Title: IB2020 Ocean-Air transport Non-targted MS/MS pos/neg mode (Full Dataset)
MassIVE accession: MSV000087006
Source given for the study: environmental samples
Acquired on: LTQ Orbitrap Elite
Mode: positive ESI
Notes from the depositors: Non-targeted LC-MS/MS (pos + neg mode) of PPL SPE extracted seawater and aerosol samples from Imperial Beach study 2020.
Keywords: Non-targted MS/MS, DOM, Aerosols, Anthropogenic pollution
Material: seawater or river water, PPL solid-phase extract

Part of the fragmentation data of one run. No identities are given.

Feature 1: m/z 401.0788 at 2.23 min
<peaks>
233.0687  2
277.0949  7
321.1208  92
322.1242  11
401.0773  100
</peaks>

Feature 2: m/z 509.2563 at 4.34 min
<peaks>
367.0940  12
509.2505  100
</peaks>

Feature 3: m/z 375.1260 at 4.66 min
<peaks>
375.1237  100
375.1602  38
</peaks>

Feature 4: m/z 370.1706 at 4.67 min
<peaks>
55.9569  34
117.0542  79
124.8316  31
146.0496  35
155.8606  32
181.9062  36
196.0221  39
199.1835  33
248.8901  37
267.7711  33
283.7733  33
359.9984  100
</peaks>

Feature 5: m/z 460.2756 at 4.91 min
<peaks>
55.0269  2
55.0598  2
71.9731  3
79.0313  4
94.0535  3
103.0742  4
114.8956  3
117.0540  100
125.1637  2
138.1828  3
161.0794  12
163.9498  3
234.1228  3
292.1104  3
296.0767  3
310.2495  3
355.0229  3
396.2145  3
434.0923  3
454.9321  2
</peaks>

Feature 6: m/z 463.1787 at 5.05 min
<peaks>
463.1638  100
463.2119  59
</peaks>

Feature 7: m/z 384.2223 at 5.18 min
<peaks>
101.0589  58
117.0538  100
</peaks>

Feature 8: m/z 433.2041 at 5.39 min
<peaks>
361.2157  37
375.1984  100
</peaks>

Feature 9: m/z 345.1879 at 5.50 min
<peaks>
345.1522  20
345.1863  100
</peaks>

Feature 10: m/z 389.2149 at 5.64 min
<peaks>
389.1760  7
389.2128  64
389.2521  100
</peaks>

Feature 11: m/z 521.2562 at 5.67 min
<peaks>
520.1680  4
520.2694  2
521.1807  100
521.2552  48
</peaks>

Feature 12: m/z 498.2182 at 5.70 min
<peaks>
67.0030  30
71.9675  33
73.0587  33
91.0256  32
110.0703  32
114.8417  30
120.8455  30
122.1175  30
156.0759  59
157.0484  33
159.1946  32
175.1931  32
182.8384  32
183.0645  100
278.1844  42
309.2429  32
316.0153  34
320.1571  33
398.2244  49
466.1810  43
479.9903  37
</peaks>

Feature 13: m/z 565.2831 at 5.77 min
<peaks>
564.1973  1
565.2061  10
565.2781  100
</peaks>

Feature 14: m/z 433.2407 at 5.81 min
<peaks>
148.1116  100
</peaks>

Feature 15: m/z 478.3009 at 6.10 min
<peaks>
380.3296  35
381.3316  5
398.3398  11
399.3436  2
478.3076  100
</peaks>

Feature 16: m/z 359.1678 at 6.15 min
<peaks>
359.1657  54
359.2009  100
</peaks>

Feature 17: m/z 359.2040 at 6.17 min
<peaks>
359.1679  28
359.2035  100
</peaks>

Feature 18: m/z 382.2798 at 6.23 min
<peaks>
381.0658  11
381.1145  4
382.0662  21
382.1166  11
382.1633  10
382.2014  42
382.2435  36
382.2924  76
382.3442  100
</peaks>

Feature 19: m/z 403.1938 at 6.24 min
<peaks>
403.1897  100
403.2281  24
</peaks>

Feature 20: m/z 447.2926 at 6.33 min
<peaks>
447.2104  87
447.2974  100
</peaks>

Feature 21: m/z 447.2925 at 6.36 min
<peaks>
447.2194  25
447.2954  100
</peaks>

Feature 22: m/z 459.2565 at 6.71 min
<peaks>
387.2339  35
459.2542  100
</peaks>

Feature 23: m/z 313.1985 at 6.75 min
<peaks>
271.1506  2
313.1971  100
</peaks>

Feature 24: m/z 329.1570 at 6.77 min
<peaks>
115.0748  1
249.1840  1
329.1560  100
</peaks>

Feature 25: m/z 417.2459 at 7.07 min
<peaks>
417.2098  17
417.2479  100
</peaks>

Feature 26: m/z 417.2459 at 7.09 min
<peaks>
417.1970  66
417.2515  100
</peaks>

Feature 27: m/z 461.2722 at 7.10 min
<peaks>
136.0613  1
461.2780  100
</peaks>

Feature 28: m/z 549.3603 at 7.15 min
<peaks>
549.2752  42
549.3635  100
549.4651  3
</peaks>

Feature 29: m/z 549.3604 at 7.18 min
<peaks>
549.2894  22
549.3618  100
</peaks>

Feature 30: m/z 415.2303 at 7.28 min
<peaks>
415.2290  100
</peaks>

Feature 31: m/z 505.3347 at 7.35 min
<peaks>
504.3211  11
505.3321  100
</peaks>

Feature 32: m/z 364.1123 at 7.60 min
<peaks>
319.1495  100
</peaks>

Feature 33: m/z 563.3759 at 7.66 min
<peaks>
563.3041  13
563.3750  100
</peaks>

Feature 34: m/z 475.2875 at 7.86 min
<peaks>
475.2378  100
475.2895  29
</peaks>

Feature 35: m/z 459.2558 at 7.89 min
<peaks>
459.2539  100
</peaks>

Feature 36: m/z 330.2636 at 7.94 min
<peaks>
116.0680  6
270.2417  92
330.2643  100
</peaks>

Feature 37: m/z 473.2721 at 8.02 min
<peaks>
473.2700  100
</peaks>

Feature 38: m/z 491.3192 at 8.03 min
<peaks>
490.3000  17
491.3163  100
</peaks>

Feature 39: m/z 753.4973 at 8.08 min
<peaks>
753.4940  100
</peaks>

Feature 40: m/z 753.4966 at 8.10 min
<peaks>
753.4938  100
</peaks>

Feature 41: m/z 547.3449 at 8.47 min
<peaks>
547.3436  100
</peaks>

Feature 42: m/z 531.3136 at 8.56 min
<peaks>
531.3119  100
</peaks>

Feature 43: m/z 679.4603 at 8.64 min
<peaks>
679.4590  100
679.5583  3
679.6014  3
</peaks>

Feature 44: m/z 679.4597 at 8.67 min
<peaks>
679.4574  100
679.5573  3
679.6006  3
</peaks>

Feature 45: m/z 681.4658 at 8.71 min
<peaks>
680.4601  50
681.4631  100
</peaks>

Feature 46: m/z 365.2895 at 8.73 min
<peaks>
364.0290  38
364.1187  53
365.0327  96
365.1185  100
365.1853  21
365.2227  27
</peaks>

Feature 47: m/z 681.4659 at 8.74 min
<peaks>
680.4605  31
681.4636  100
</peaks>

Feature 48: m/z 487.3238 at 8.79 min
<peaks>
445.2744  1
487.3222  100
</peaks>

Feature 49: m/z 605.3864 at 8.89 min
<peaks>
605.3837  100
</peaks>

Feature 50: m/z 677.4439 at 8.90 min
<peaks>
677.4407  100
677.5848  3
</peaks>

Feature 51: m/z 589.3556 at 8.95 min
<peaks>
589.3522  100
</peaks>
